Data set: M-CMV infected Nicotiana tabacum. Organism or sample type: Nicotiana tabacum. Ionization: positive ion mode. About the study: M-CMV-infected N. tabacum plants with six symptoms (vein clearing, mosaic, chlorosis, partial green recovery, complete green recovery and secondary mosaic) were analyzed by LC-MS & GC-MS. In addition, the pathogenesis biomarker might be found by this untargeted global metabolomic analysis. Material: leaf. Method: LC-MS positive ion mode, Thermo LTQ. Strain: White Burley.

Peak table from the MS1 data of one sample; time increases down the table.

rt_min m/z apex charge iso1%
1.68 88.0 1.1e7 1 6
1.68 161.0 1.1e5 - -
1.70 307.1 8.1e4 - -
1.71 168.1 8.3e4 - -
1.73 358.2 1.1e5 1 16
1.74 789.6 1.9e5 1 45
1.75 282.2 1.0e5 1 17
1.77 270.1 1.8e5 1 15
1.78 96.2 1.5e5 - -
1.79 789.6 1.3e5 1 34
1.80 304.1 7.7e4 - -
1.81 220.1 1.4e6 1 10
1.81 439.1 3.5e5 1 19
1.81 461.0 8.8e4 1 27
1.81 237.0 8.5e4 - -
1.84 627.6 2.3e5 1 36
1.85 536.4 1.4e5 1 20
1.85 374.2 9.4e4 1 23
1.88 243.3 1.4e5 - -
1.88 174.1 4.6e6 1 9
1.88 347.2 1.7e5 1 23
1.88 346.2 1.5e5 - -
1.89 173.2 2.5e6 - -
1.89 172.2 1.7e6 - -
1.89 171.1 5.6e5 - -
1.89 345.2 1.8e5 - -
1.89 344.3 1.3e5 - -
1.90 627.5 1.3e5 - -
1.91 166.0 4.3e6 1 10
1.91 331.1 1.5e5 1 31
1.94 400.0 7.8e4 1 37
1.95 122.0 1.4e7 1 10
1.95 242.9 1.8e5 1 25
1.95 195.0 8.9e4 - -
1.95 105.0 8.1e4 - -
2.03 348.2 9.6e4 1 23
2.05 316.3 1.9e5 1 19
2.05 391.4 1.2e5 1 24
2.08 265.2 1.6e5 1 26
2.09 220.1 5.5e5 1 11
